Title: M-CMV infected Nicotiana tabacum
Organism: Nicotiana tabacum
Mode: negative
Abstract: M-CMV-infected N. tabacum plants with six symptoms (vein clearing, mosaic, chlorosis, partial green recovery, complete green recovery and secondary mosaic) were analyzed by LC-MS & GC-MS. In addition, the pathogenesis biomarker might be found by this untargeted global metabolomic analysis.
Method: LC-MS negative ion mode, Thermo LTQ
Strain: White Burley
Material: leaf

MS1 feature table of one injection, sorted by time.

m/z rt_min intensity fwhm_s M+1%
808.4 4.28 1.5e3 4 -
697.5 4.28 9.3e2 7 60
500.6 4.28 8.9e2 7 -
507.3 4.28 8.3e2 14 -
547.5 4.28 8.1e2 5 -
329.3 4.28 5.5e3 2 21
153.1 4.28 2.8e3 3 -
457.3 4.28 1.9e3 3 47
501.3 4.28 1.6e3 3 -
616.5 4.28 1.6e3 4 43
577.3 4.28 1.4e3 4 -
643.4 4.28 1.1e3 12 -
344.3 4.28 7.3e2 12 -
541.3 4.29 3.8e3 3 36
449.4 4.29 2.8e3 9 -
451.4 4.29 1.5e3 4 42
409.3 4.30 2.2e3 3 -
321.3 4.30 1.8e3 3 28
623.4 4.30 1.6e3 3 -
525.4 4.30 9.0e2 4 -
335.3 4.30 7.5e2 7 -
807.3 4.31 3.8e3 4 -
967.3 4.31 3.7e3 3 67
770.6 4.31 2.8e3 3 51
144.2 4.31 2.3e3 4 -
965.4 4.31 1.1e3 2 -
768.6 4.31 9.7e2 3 66
631.1 4.31 9.6e2 7 -
695.4 4.31 8.1e2 7 -
640.6 4.31 7.5e2 18 -
203.1 4.32 2.6e3 3 -
473.4 4.32 1.7e3 3 -
349.3 4.32 1.4e3 2 -
815.5 4.32 1.1e3 2 52
632.4 4.32 7.5e2 3 -
559.5 4.33 3.1e3 3 37
359.3 4.33 1.8e3 8 34
487.3 4.33 1.8e3 2 -
477.4 4.33 1.7e3 3 41
518.8 4.33 1.4e3 3 -
354.3 4.33 9.7e2 4 -
489.3 4.33 1.3e3 3 45
629.5 4.33 1.2e3 3 61
396.7 4.33 8.1e2 4 -
383.1 4.34 4.2e3 2 -
660.5 4.34 1.8e3 5 -
538.5 4.34 1.1e3 4 -
662.5 4.34 1.0e3 6 -
595.4 4.34 7.4e2 5 -
539.3 4.35 1.7e3 2 47
443.2 4.35 1.3e3 4 -
228.3 4.35 1.0e3 4 -
652.4 4.35 7.5e2 6 -
314.4 4.35 7.4e2 8 -
517.4 4.36 4.2e3 5 40
445.3 4.36 1.4e3 3 45
585.3 4.36 1.1e3 5 -
273.1 4.36 1.1e3 5 -
587.3 4.36 7.6e2 11 -
668.5 4.37 2.2e3 3 -
835.4 4.38 3.6e3 3 59
817.5 4.38 1.7e3 5 -
349.3 4.38 1.4e3 3 -
819.3 4.39 3.2e3 5 -
417.3 4.39 1.4e3 19 -
609.3 4.39 1.1e3 4 -
579.4 4.39 1.0e3 4 59
178.2 4.39 8.1e2 7 -
661.3 4.39 1.3e3 10 -
731.1 4.39 1.2e3 2 -
763.5 4.39 8.8e2 13 -
413.3 4.40 4.3e3 5 -
365.1 4.40 3.3e3 2 -
351.3 4.40 2.6e3 2 -
250.8 4.40 1.7e3 2 -
367.3 4.40 1.6e3 3 -
487.1 4.40 1.5e3 3 -
865.3 4.40 1.4e3 3 77
739.1 4.40 1.0e3 3 -
392.3 4.40 1.0e3 6 -
434.5 4.40 8.5e2 5 -
341.2 4.41 5.2e3 2 20
669.5 4.41 3.9e3 2 -
409.3 4.41 2.9e3 3 23
435.4 4.41 1.6e3 6 37
642.5 4.41 1.1e3 7 -
444.4 4.41 7.3e2 2 -
891.2 4.41 7.1e2 9 -
847.3 4.42 3.4e3 3 49
535.2 4.42 2.7e3 6 36
453.4 4.42 2.3e3 2 -
869.3 4.42 1.6e3 3 49
841.4 4.42 1.5e3 3 71
820.3 4.42 1.4e3 5 -
736.7 4.42 1.2e3 5 -
885.3 4.42 9.8e2 3 -
697.2 4.42 7.7e2 10 -
691.4 4.42 7.2e2 8 -
454.4 4.43 4.1e3 3 -
315.3 4.43 2.5e3 3 -
489.3 4.43 2.1e3 3 34
425.3 4.43 2.1e3 3 31
411.4 4.43 1.9e3 3 -
543.4 4.43 1.6e3 3 41
863.4 4.43 1.3e3 3 84
495.4 4.43 1.1e3 4 -
614.6 4.43 1.1e3 3 -
381.2 4.43 1.0e3 4 -
591.4 4.43 8.6e2 9 -
553.3 4.43 8.6e2 7 -
370.6 4.43 7.8e2 9 -
615.6 4.43 7.3e2 8 -
639.5 4.43 7.2e2 20 -
568.4 4.43 7.1e2 15 -
645.3 4.43 4.9e3 2 34
828.5 4.43 2.0e3 3 51
569.2 4.43 2.0e3 6 34
681.4 4.43 1.3e3 10 -
237.1 4.43 1.3e3 3 -
215.2 4.43 1.1e3 5 -
309.2 4.44 3.4e3 3 -
715.2 4.44 2.4e3 3 52
225.1 4.44 1.8e3 5 -
737.5 4.44 1.6e3 3 -
277.3 4.44 1.2e3 2 -
416.4 4.44 1.2e3 13 -
769.5 4.44 7.7e2 12 -
390.4 4.44 7.7e2 8 -
335.2 4.44 7.6e2 5 -
305.2 4.45 1.6e3 4 -
389.2 4.45 1.5e3 3 -
451.4 4.45 1.2e3 7 -
581.4 4.45 9.9e2 5 58
817.1 4.45 8.0e2 4 -
532.5 4.46 4.0e3 3 50
482.4 4.46 2.7e3 5 -
437.2 4.46 2.2e3 2 34
531.3 4.46 1.9e3 2 -
624.4 4.46 1.2e3 3 -
616.6 4.46 8.2e2 2 -
521.4 4.47 5.6e3 7 36
483.0 4.47 5.2e3 2 26
206.9 4.47 2.0e3 8 -
439.2 4.47 1.7e3 3 44
623.3 4.47 1.6e3 2 -
88.1 4.47 1.5e3 24 -
357.3 4.47 1.1e3 16 -
725.4 4.47 9.7e2 10 -
395.3 4.48 2.7e3 2 -
973.4 4.48 1.7e3 2 54
575.4 4.48 1.4e3 5 50
259.0 4.48 8.3e2 6 -
473.3 4.48 7.0e2 10 -
307.2 4.48 5.3e3 2 29
493.3 4.48 3.0e3 2 31
447.2 4.48 1.6e3 3 -
286.3 4.48 1.1e3 2 -
675.4 4.48 1.0e3 7 47
644.6 4.48 8.5e2 7 -
573.4 4.49 3.8e3 2 46
629.1 4.49 2.6e3 3 32
571.4 4.49 1.5e3 4 49
477.3 4.49 1.5e3 3 -
313.5 4.49 1.3e3 4 -
886.5 4.49 1.3e3 3 44
602.6 4.49 8.9e2 3 -
378.4 4.49 7.9e2 2 -
509.3 4.49 7.4e2 12 -
658.5 4.49 7.2e2 5 -
626.5 4.49 7.1e2 4 -
327.3 4.50 5.8e3 5 36
90.1 4.50 2.1e3 12 -
412.6 4.50 1.8e3 4 -
497.2 4.50 1.8e3 3 37
460.4 4.50 1.5e3 3 -
421.4 4.50 1.2e3 3 -
801.4 4.50 1.1e3 3 69
657.4 4.50 9.0e2 4 -
511.2 4.50 8.9e2 4 -
461.4 4.50 8.0e2 4 -
476.3 4.50 7.2e2 9 -
397.3 4.51 4.1e3 2 30
851.5 4.51 2.5e3 2 56
465.3 4.51 2.0e3 2 -
469.4 4.51 1.7e3 2 -
628.4 4.51 8.8e2 5 -
723.4 4.51 8.5e2 9 -
478.5 4.51 8.5e2 7 -
396.4 4.51 8.1e2 7 -
500.5 4.51 7.8e2 10 -
605.3 4.51 7.0e2 6 -
409.3 4.52 5.0e3 2 22
251.0 4.52 1.8e3 4 -
405.3 4.52 1.7e3 2 -
643.4 4.52 1.3e3 9 -
291.3 4.52 1.3e3 2 -
470.5 4.52 8.9e2 2 -
547.1 4.52 8.5e2 5 -
713.3 4.52 7.4e2 6 -
733.3 4.52 7.4e2 2 -
